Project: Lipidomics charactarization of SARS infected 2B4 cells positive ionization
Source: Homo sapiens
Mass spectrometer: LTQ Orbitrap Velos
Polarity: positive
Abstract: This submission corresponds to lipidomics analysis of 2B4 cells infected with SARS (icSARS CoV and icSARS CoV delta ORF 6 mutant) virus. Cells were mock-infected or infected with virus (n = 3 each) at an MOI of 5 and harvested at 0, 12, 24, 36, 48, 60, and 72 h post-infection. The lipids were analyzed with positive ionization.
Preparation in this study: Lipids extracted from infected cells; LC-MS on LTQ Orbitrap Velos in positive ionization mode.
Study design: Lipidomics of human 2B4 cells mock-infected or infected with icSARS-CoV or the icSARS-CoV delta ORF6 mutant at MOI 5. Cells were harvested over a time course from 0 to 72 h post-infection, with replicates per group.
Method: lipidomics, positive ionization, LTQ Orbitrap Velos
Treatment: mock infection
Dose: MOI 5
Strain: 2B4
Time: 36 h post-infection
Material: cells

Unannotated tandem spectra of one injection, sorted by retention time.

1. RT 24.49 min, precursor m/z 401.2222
top (over 60%): [345.1891]
mid (5 to 25%): [383.3112]

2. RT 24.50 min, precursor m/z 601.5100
top (over 60%): [314.2440 / 315.2430]
high (25 to 60%): [313.2430]
mid (5 to 25%): [269.1676 / 270.1788]
low (up to 5%): [203.1265 / 204.1146 / 271.1843 / 344.2204 / 368.2785 / 583.4113 / 601.5132]

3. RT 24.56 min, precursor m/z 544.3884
top (over 60%): [488.2950 / 526.3585]
high (25 to 60%): [509.3676 / 527.3250 / 544.3875]
mid (5 to 25%): [184.0070 / 270.2873 / 285.2969 / 288.2763 / 304.3327 / 316.2466 / 332.2700 / 383.2526 / 401.1304 / 414.3487 / 446.1649 / 457.3331 / 487.2614 / 497.3239 / 498.3366 / 508.3647 / 525.4335]

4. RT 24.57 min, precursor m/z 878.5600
top (over 60%): [860.5351]
high (25 to 60%): [510.3997]
mid (5 to 25%): [183.9513 / 287.0082 / 579.5088 / 594.4397 / 599.6466 / 621.4241 / 622.5544 / 640.4358 / 693.6510 / 712.3322 / 737.7057 / 748.5950 / 749.4777 / 842.6054 / 843.6419 / 850.6824 / 861.5971]
low (up to 5%): [619.6102 / 652.4123 / 844.5820]

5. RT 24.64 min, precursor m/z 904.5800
top (over 60%): [286.9660 / 886.5704 / 887.6452]
high (25 to 60%): [844.7275]
mid (5 to 25%): [184.0667 / 288.0195 / 620.3718 / 624.5403 / 626.4089 / 640.5090 / 644.5167 / 647.4662 / 648.4450 / 656.1514 / 705.4919 / 845.5436 / 848.5051 / 850.7205 / 858.3672 / 868.6867 / 869.8304 / 875.5588]

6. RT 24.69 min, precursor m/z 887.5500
top (over 60%): [627.5474]
high (25 to 60%): [626.5377]
mid (5 to 25%): [625.5222 / 869.5235]
low (up to 5%): [370.2373 / 851.5830 / 870.4125]

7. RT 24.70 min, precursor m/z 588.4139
top (over 60%): [132.0719]
high (25 to 60%): [570.4039 / 571.3632]
mid (5 to 25%): [392.2852 / 425.2955 / 532.3176 / 553.3629]
low (up to 5%): [270.2979 / 288.2785 / 304.2054 / 313.3280 / 314.3643 / 341.3556 / 342.3643 / 439.4309 / 441.3844 / 447.4048 / 476.2900 / 514.4217 / 518.4922 / 552.4606 / 579.6962]

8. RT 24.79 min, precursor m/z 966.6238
top (over 60%): [819.5198 / 841.5086 / 897.6599 / 931.5624]
high (25 to 60%): [259.1201 / 545.2121 / 763.3979 / 781.4529 / 785.4595 / 803.5052 / 837.4664 / 859.5610 / 875.5980]
mid (5 to 25%): [527.2687 / 637.4230 / 639.4733 / 725.4133 / 747.4704 / 893.6272 / 915.6265 / 948.6874 / 949.7166]

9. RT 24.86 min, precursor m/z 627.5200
top (over 60%): [341.2697]
high (25 to 60%): [340.2632]
mid (5 to 25%): [269.1949 / 339.2559]
low (up to 5%): [203.1206 / 343.2302 / 395.2849 / 609.4269 / 627.5219]

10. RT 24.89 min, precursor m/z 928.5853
top (over 60%): [928.5779]
high (25 to 60%): [286.9401 / 910.6583]
mid (5 to 25%): [653.4671 / 654.4146 / 665.4969 / 666.5853 / 668.6202 / 691.7606 / 768.4859 / 787.7274 / 869.7623 / 872.4548 / 884.3406 / 885.4704 / 892.6582 / 893.8273 / 908.6558 / 911.5842 / 913.1371 / 920.1201]
low (up to 5%): [826.7030]

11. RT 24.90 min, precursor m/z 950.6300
top (over 60%): [933.7203]
high (25 to 60%): [690.5211 / 821.5742 / 932.6708]
mid (5 to 25%): [476.2394 / 611.3881 / 708.5006 / 709.3701 / 764.5099 / 765.5980 / 803.5648 / 807.5639 / 820.5303 / 859.6609 / 865.4456 / 876.6879 / 877.4644 / 890.5786 / 904.6212 / 915.6034 / 926.5160 / 934.5423]

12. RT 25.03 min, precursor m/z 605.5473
top (over 60%): [605.5544]
high (25 to 60%): [265.1860]
mid (5 to 25%): [247.1798 / 267.2157 / 321.3196 / 531.5113 / 549.4066 / 587.4216]
low (up to 5%): [135.0491 / 137.0507 / 149.1524 / 151.0963 / 163.1209 / 165.1073 / 183.9959 / 249.1869 / 266.1639 / 303.2823 / 323.3045 / 341.3268 / 532.5284 / 588.4432]

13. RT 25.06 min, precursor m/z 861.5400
top (over 60%): [844.6428]
high (25 to 60%): [601.5171 / 843.5645]
mid (5 to 25%): [508.3738 / 509.4405 / 600.4996 / 676.6417 / 801.5922 / 825.6259]
low (up to 5%): [184.0961 / 341.2656 / 342.3854 / 385.3406 / 523.3053 / 537.5021 / 592.3627 / 599.5114 / 619.5720 / 774.5423 / 800.6584 / 807.5858 / 826.4649]

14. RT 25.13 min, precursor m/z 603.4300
top (over 60%): [265.1728 / 345.2276 / 346.2312]
high (25 to 60%): [263.1724 / 319.2041 / 585.4537]
mid (5 to 25%): [163.0712 / 239.2064 / 240.2262 / 266.1926 / 272.1699 / 289.2496 / 290.1626 / 320.1793 / 321.2298 / 339.2191 / 341.2788 / 347.1939 / 528.4737 / 529.4467 / 546.5462 / 547.3829]

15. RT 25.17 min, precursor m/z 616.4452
top (over 60%): [598.2623 / 607.5939]
high (25 to 60%): [515.3513 / 581.4385 / 599.3364 / 616.4429]
mid (5 to 25%): [328.3401 / 329.3349 / 342.9716 / 356.9507 / 392.2343 / 460.7669 / 469.4869 / 475.3889 / 516.3820 / 529.3668 / 560.3283 / 573.4614 / 580.4839 / 585.7375 / 600.1690 / 608.6132]

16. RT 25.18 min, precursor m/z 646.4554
top (over 60%): [132.0603 / 628.5109]
high (25 to 60%): [590.3198 / 611.1627 / 629.3769]
mid (5 to 25%): [184.0301 / 337.3447 / 364.1529 / 419.2942 / 437.3263 / 483.2037 / 503.2670 / 505.4266 / 512.5756 / 515.4073 / 547.5284 / 548.5054 / 573.4943 / 591.3717 / 593.3696 / 631.5414 / 637.8660]

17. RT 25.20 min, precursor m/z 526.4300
top (over 60%): [507.4748 / 526.4322]
high (25 to 60%): [508.4723]
mid (5 to 25%): [270.2693 / 271.2717]
low (up to 5%): [282.1400]

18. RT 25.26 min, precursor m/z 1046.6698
top (over 60%): [1028.3994]
high (25 to 60%): [300.2418 / 302.2301 / 651.4493 / 893.6497 / 955.5727 / 986.9527 / 1003.4907 / 1029.3523 / 1031.0635]
mid (5 to 25%): [284.1232 / 761.6484 / 787.4982 / 795.6454 / 803.6174 / 827.3095 / 861.6553 / 910.7203 / 917.4717 / 990.3881 / 1007.7692 / 1011.7740]

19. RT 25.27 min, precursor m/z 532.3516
top (over 60%): [476.2986]
mid (5 to 25%): [420.2148 / 474.3086 / 475.2756 / 513.5054 / 514.3645 / 515.3248]
low (up to 5%): [268.2562 / 270.2489 / 291.2506 / 391.2905 / 413.3124 / 418.2786 / 419.2480 / 473.3574 / 477.2694 / 486.4884 / 497.4535]

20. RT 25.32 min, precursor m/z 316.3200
top (over 60%): [297.2935 / 298.3000]
mid (5 to 25%): [106.0362 / 260.1216 / 270.2285 / 296.3704]
low (up to 5%): [259.1493 / 299.2185]

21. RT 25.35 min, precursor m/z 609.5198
top (over 60%): [281.1863 / 355.0132 / 553.2721]
high (25 to 60%): [225.1377 / 591.4189 / 592.3535]
mid (5 to 25%): [141.0133 / 155.0635 / 169.1585 / 183.1251 / 263.2149 / 265.1017 / 293.1645 / 298.2728 / 321.1764 / 322.1824 / 367.1770 / 369.2288 / 535.2686 / 573.3639 / 574.2313 / 581.3324]

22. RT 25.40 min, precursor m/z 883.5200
top (over 60%): [623.5103]
high (25 to 60%): [282.9746]
mid (5 to 25%): [601.5147 / 641.5129]
low (up to 5%): [624.5023 / 865.6422]

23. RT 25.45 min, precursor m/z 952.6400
top (over 60%): [823.4961]
high (25 to 60%): [766.4366 / 767.4019 / 822.5151]
mid (5 to 25%): [710.3955 / 711.3289 / 749.4909 / 804.5291 / 805.4985 / 861.6147 / 879.5597 / 917.6672]
low (up to 5%): [748.5084 / 765.4624 / 821.6226 / 860.5215 / 878.7245 / 934.7545 / 935.5662]

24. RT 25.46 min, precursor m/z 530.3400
top (over 60%): [474.2892 / 513.3323]
high (25 to 60%): [473.2839 / 475.2852 / 512.4109]
mid (5 to 25%): [389.2751 / 409.2867]
low (up to 5%): [122.0424 / 243.1524 / 270.2753 / 408.3215 / 417.3065 / 418.2834 / 419.2660 / 456.4001 / 457.2996 / 495.3178 / 511.4711]

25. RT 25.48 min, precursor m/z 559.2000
top (over 60%): [542.1533]
high (25 to 60%): [503.2620 / 541.5425]
mid (5 to 25%): [183.2234 / 270.2356 / 447.2955]
low (up to 5%): [261.0513 / 271.2079 / 299.2744 / 341.1162 / 342.0020 / 358.3217 / 459.3348 / 485.4131 / 491.2144 / 516.3233 / 523.2773 / 540.4781]

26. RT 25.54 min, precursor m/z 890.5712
top (over 60%): [872.5811]
high (25 to 60%): [609.4794 / 631.5297]
mid (5 to 25%): [283.0378 / 286.9459 / 505.2271 / 506.2867 / 548.5529 / 566.4826 / 599.5342 / 628.6334 / 630.6141 / 649.5461 / 705.6196 / 799.4337 / 817.6605 / 834.5965 / 854.5268 / 855.6038 / 861.6006 / 873.5419 / 890.5817]

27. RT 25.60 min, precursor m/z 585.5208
top (over 60%): [269.1791 / 297.1252 / 298.1435]
high (25 to 60%): [203.1246 / 281.2166]
mid (5 to 25%): [131.0104 / 157.0139 / 169.0931 / 171.0649 / 185.0896 / 187.1189 / 201.1167 / 213.1044 / 225.1439 / 241.0946 / 263.2285 / 271.1946 / 287.1875 / 299.2514 / 353.2705 / 529.2894 / 567.4137]

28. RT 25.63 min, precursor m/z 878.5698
top (over 60%): [568.3788 / 860.6011]
high (25 to 60%): [861.5918]
mid (5 to 25%): [184.0241 / 286.3044 / 550.4043 / 554.6304 / 570.4850 / 577.5451 / 579.5751 / 594.3600 / 640.3751 / 693.4110 / 712.5155 / 749.3304 / 791.5924 / 832.2781 / 834.6563 / 835.5638 / 842.6339 / 843.5887 / 844.6296]

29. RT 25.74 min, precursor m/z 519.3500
top (over 60%): [462.2983]
high (25 to 60%): [463.2236]
mid (5 to 25%): [444.2977 / 445.2887 / 461.3870 / 500.3228]
low (up to 5%): [388.2242 / 406.2310 / 443.2911 / 463.8740 / 501.3570]

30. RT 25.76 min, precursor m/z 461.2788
top (over 60%): [405.1931]
mid (5 to 25%): [387.1925 / 443.2525]
low (up to 5%): [331.1338 / 405.8378 / 425.2782]

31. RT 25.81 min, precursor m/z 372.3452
top (over 60%): [270.2738]
high (25 to 60%): [129.0421]
mid (5 to 25%): [316.2817]
low (up to 5%): [271.2148 / 283.3255 / 298.2976 / 354.2592 / 355.2608 / 356.1223]

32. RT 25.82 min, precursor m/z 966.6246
top (over 60%): [781.4143 / 837.4143]
high (25 to 60%): [725.3519 / 819.4305]
mid (5 to 25%): [763.4811 / 780.7514 / 875.6072 / 893.4946 / 931.6384 / 949.6003]
low (up to 5%): [543.3142 / 599.2939 / 615.4437 / 707.4395 / 755.4960 / 838.0870 / 881.5254 / 948.5376]

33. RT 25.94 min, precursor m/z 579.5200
top (over 60%): [265.1920 / 266.1942]
high (25 to 60%): [239.1638 / 240.1607 / 267.1906 / 322.2460 / 505.4792]
mid (5 to 25%): [135.0238 / 137.0234 / 149.0391 / 151.0711 / 241.1610 / 247.1954 / 248.1794 / 249.2178 / 270.2350 / 321.3078 / 323.2353 / 504.4501 / 523.3467 / 561.4397 / 562.4898]

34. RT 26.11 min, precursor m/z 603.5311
top (over 60%): [265.1945 / 603.5380]
mid (5 to 25%): [247.1793 / 321.2414 / 529.4752]
low (up to 5%): [135.0359 / 137.0990 / 149.0407 / 151.0908 / 163.0782 / 165.0962 / 177.1592 / 266.2253 / 303.1920 / 323.2600 / 547.4626 / 585.4076]

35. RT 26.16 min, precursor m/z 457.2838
top (over 60%): [401.2035]
mid (5 to 25%): [271.1114 / 272.0825 / 298.2791 / 327.0674 / 328.1013 / 345.1576 / 384.1839 / 439.3238]
low (up to 5%): [270.2375 / 288.2453 / 299.2476 / 310.1229 / 357.2390 / 383.3551 / 397.2946 / 419.2614 / 421.2758 / 429.2608 / 438.4225 / 440.2474]

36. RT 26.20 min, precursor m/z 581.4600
top (over 60%): [270.2358]
high (25 to 60%): [271.2294 / 563.4501]
mid (5 to 25%): [337.1588 / 371.0076 / 525.3138 / 562.4506]
low (up to 5%): [338.1484]

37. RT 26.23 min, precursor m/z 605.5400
top (over 60%): [605.5442]
high (25 to 60%): [265.2220 / 266.2162]
mid (5 to 25%): [135.0660 / 247.1940 / 248.1884 / 267.2188 / 321.2362 / 322.2478 / 530.5132 / 531.4992]
low (up to 5%): [136.0333 / 149.0884 / 151.1141 / 163.0995 / 165.1067 / 249.1917 / 323.2589 / 348.3431 / 548.5347 / 549.4099 / 587.4500]

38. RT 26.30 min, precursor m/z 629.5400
top (over 60%): [341.2954 / 342.2810]
high (25 to 60%): [343.2634]
mid (5 to 25%): [269.1931 / 270.1895]
low (up to 5%): [203.1198 / 204.1309 / 271.2017 / 344.2323 / 345.2330 / 396.2860 / 612.4264 / 629.5345]

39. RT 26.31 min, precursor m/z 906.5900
top (over 60%): [888.6358 / 889.6430]
high (25 to 60%): [646.5920]
mid (5 to 25%): [420.0754 / 623.6602 / 648.4805 / 688.5134 / 721.1420 / 749.5909 / 755.6558 / 759.5402 / 777.5236 / 808.6918 / 833.5515 / 842.9052 / 846.7933 / 860.6724 / 862.6956 / 870.6671 / 871.6790 / 877.6242 / 901.0057]

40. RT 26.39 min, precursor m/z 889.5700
top (over 60%): [629.5568]
high (25 to 60%): [628.5592]
mid (5 to 25%): [627.5510 / 871.5836]
low (up to 5%): [341.3928 / 342.3386 / 343.2449 / 344.3032 / 872.5657]

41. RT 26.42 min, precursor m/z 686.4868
top (over 60%): [228.1538]
high (25 to 60%): [459.2888 / 669.4701]
mid (5 to 25%): [175.0850 / 193.0948 / 403.1796]
low (up to 5%): [211.0998 / 347.1348 / 427.2230 / 613.4107 / 630.3840 / 668.5413]

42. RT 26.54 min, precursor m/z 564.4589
top (over 60%): [564.4550]
high (25 to 60%): [270.2346]
mid (5 to 25%): [321.1778 / 546.4588]
low (up to 5%): [271.2306 / 547.4435]

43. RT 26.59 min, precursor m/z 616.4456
top (over 60%): [598.4730]
high (25 to 60%): [599.5175 / 607.5589]
mid (5 to 25%): [253.2271 / 298.2508 / 327.2131 / 328.2576 / 339.2947 / 341.2648 / 342.2380 / 345.2059 / 346.2489 / 359.1988 / 460.2878 / 529.3452 / 542.3992 / 559.4153 / 560.3439 / 570.4182 / 580.4950 / 581.3797 / 597.8015]

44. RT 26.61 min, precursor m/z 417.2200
top (over 60%): [361.1289]
mid (5 to 25%): [164.9885 / 305.1017 / 311.2582 / 399.2789 / 417.2245]
low (up to 5%): [119.0196 / 120.0092 / 210.9784 / 297.2241]

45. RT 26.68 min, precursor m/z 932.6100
top (over 60%): [286.8977 / 914.5969]
high (25 to 60%): [287.9732 / 627.5590 / 859.5012]
mid (5 to 25%): [486.3008 / 581.4117 / 628.7324 / 668.4797 / 672.5377 / 691.4645 / 729.5787 / 747.3803 / 785.4671 / 803.5038 / 858.5883 / 876.4639 / 896.6866 / 897.6370 / 903.6736 / 904.5854 / 915.6351]

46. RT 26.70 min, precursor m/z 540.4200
top (over 60%): [270.2258 / 484.3554 / 522.4268]
high (25 to 60%): [521.4858]
mid (5 to 25%): [271.2413 / 272.2199 / 281.1582 / 288.2545 / 316.2540 / 344.2704 / 358.1882 / 466.3541 / 523.4111]
low (up to 5%): [195.1521 / 289.2508 / 296.1513 / 297.1743 / 298.2521 / 345.3235 / 485.2837 / 494.4067 / 496.4282]

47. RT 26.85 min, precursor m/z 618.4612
top (over 60%): [531.3381 / 600.4077]
high (25 to 60%): [601.3787]
mid (5 to 25%): [265.2370 / 279.2418 / 280.2470 / 316.2643 / 329.2549 / 341.3031 / 342.3289 / 343.2476 / 363.1145 / 419.2855 / 476.3189 / 489.2611 / 544.5098 / 545.3868 / 558.2487 / 562.4322 / 563.3483 / 582.3900 / 583.4141]

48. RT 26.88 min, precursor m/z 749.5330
top (over 60%): [183.9802]
high (25 to 60%): [731.4937]
mid (5 to 25%): [253.0328 / 377.1871 / 534.4267 / 564.4868 / 574.3311 / 617.4736 / 631.5726 / 632.4764 / 660.4660 / 661.5620 / 677.4349 / 719.4059]
low (up to 5%): [184.9158 / 614.4731 / 642.5071 / 651.4889 / 659.5999 / 703.5131 / 713.4579]

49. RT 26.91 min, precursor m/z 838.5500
top (over 60%): [653.5390]
mid (5 to 25%): [627.5439 / 651.5537 / 652.6231]
low (up to 5%): [654.2190 / 820.5236]

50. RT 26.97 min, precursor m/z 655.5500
top (over 60%): [655.5467]
high (25 to 60%): [341.2658 / 342.2950 / 369.2945 / 370.2524 / 521.3752 / 599.3627 / 637.3548 / 638.3030]
mid (5 to 25%): [145.0406 / 157.0347 / 159.0578 / 171.0647 / 173.0678 / 185.0781 / 199.0888 / 201.1001 / 267.2127 / 268.2021 / 343.2852 / 371.3321 / 581.3761]

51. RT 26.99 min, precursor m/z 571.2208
top (over 60%): [554.0219]
mid (5 to 25%): [197.1058 / 339.9526 / 515.2979 / 552.5118 / 562.8976]
low (up to 5%): [298.2610 / 311.2735 / 497.2684 / 514.3477 / 554.7396]

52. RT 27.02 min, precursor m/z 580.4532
top (over 60%): [270.2441]
high (25 to 60%): [562.4513]
mid (5 to 25%): [337.1770 / 547.4661]
low (up to 5%): [271.2320 / 524.4104 / 563.4579]

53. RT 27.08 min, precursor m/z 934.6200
top (over 60%): [674.5515]
high (25 to 60%): [916.6955]
mid (5 to 25%): [283.0167 / 652.5945 / 673.5265 / 692.6754 / 878.5756 / 898.6887 / 917.6364]
low (up to 5%): [284.0049 / 605.6163 / 650.2674 / 651.6483 / 653.6093 / 654.6591 / 675.7803 / 676.6162 / 693.4915 / 749.4822 / 899.5493 / 904.5862 / 905.6531]

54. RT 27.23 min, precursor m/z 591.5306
top (over 60%): [591.5231]
high (25 to 60%): [265.1896]
mid (5 to 25%): [251.1656 / 253.2025 / 321.2179 / 517.5062 / 535.3100 / 573.4218 / 574.4025]
low (up to 5%): [135.0240 / 137.0445 / 149.0366 / 151.0544 / 165.0963 / 233.1811 / 239.2485 / 247.1904 / 267.2025 / 279.2094 / 307.1942 / 309.0628 / 341.2616]

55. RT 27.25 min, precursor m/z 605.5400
top (over 60%): [605.5359]
high (25 to 60%): [265.1856]
mid (5 to 25%): [247.1559 / 266.1945 / 267.2028 / 321.2129 / 341.2501 / 342.2675 / 343.2801 / 531.4902 / 587.3707]
low (up to 5%): [135.0574 / 149.0618 / 151.0628 / 249.1935 / 263.1807 / 264.1938 / 319.2731 / 320.2362 / 363.2710 / 530.4834 / 549.3923]

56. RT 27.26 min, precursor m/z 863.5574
top (over 60%): [678.5541 / 845.6074]
high (25 to 60%): [510.3855 / 511.4495 / 603.5266 / 652.5499]
mid (5 to 25%): [184.0581 / 539.3438 / 611.5013 / 649.5950 / 677.6661 / 819.7001 / 827.6386 / 834.6305 / 846.5212]
low (up to 5%): [579.3554 / 648.5174 / 776.5547 / 803.5193 / 809.8364 / 817.6458 / 828.5875]

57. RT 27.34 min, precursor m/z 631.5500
top (over 60%): [345.2495 / 346.2435]
high (25 to 60%): [347.2510]
mid (5 to 25%): [145.0171 / 163.0850 / 175.0838 / 189.1119 / 203.0816 / 267.2018 / 268.1985 / 271.2022 / 272.2028 / 289.2065 / 290.1959 / 328.2181 / 341.2665 / 342.2773 / 343.2605 / 556.5209 / 557.4955 / 574.5409 / 575.4227]

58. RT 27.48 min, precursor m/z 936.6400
top (over 60%): [751.4283]
high (25 to 60%): [676.5455 / 750.4698 / 807.4761]
mid (5 to 25%): [282.9434 / 528.3013 / 675.5619 / 693.3401 / 694.3972 / 695.3591 / 732.4050 / 733.4911 / 749.6306 / 789.5002 / 806.5819 / 845.5302 / 863.5636 / 901.6091]
low (up to 5%): [529.3818 / 677.3871 / 788.5247 / 918.6835]

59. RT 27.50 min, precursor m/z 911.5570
top (over 60%): [651.5133]
high (25 to 60%): [282.9577]
mid (5 to 25%): [629.5600 / 669.5225]
low (up to 5%): [627.3165 / 650.5574 / 652.2151]

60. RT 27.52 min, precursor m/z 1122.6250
top (over 60%): [857.4502]
mid (5 to 25%): [289.1212 / 573.3235 / 741.3704 / 759.3556 / 909.4857 / 989.5585 / 1007.4822 / 1104.8962 / 1105.7203]
low (up to 5%): [475.2728 / 493.3297 / 609.3898 / 873.5029 / 891.5976 / 1122.6233]

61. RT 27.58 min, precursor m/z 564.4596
top (over 60%): [270.2312 / 546.4578]
high (25 to 60%): [321.1732]
mid (5 to 25%): [458.1816 / 508.4076 / 547.4271]
low (up to 5%): [171.0498 / 231.0796 / 249.0655 / 250.0785 / 265.1383 / 271.1767 / 332.3387 / 380.1415 / 382.2331 / 398.1483 / 457.1736]

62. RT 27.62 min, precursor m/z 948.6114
top (over 60%): [819.4643]
high (25 to 60%): [875.5216 / 913.6790]
mid (5 to 25%): [527.3655 / 545.3838 / 583.3856 / 629.6628 / 639.5328 / 688.5696 / 693.2998 / 731.4449 / 749.5286 / 763.4297 / 801.4335 / 857.5933 / 930.6093 / 931.6873 / 937.2067]
low (up to 5%): [471.5637 / 489.2933 / 637.3435 / 748.5794]

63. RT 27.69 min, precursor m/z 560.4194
top (over 60%): [504.3478 / 542.3210]
high (25 to 60%): [500.4448 / 543.4545]
mid (5 to 25%): [251.1204 / 270.2874 / 301.2973 / 396.0473 / 417.3279 / 419.3657 / 441.3826 / 460.4245 / 473.3718 / 501.4081 / 503.7080 / 504.9664 / 514.3814 / 518.3088 / 522.3748 / 524.5551 / 525.3807 / 532.4155]
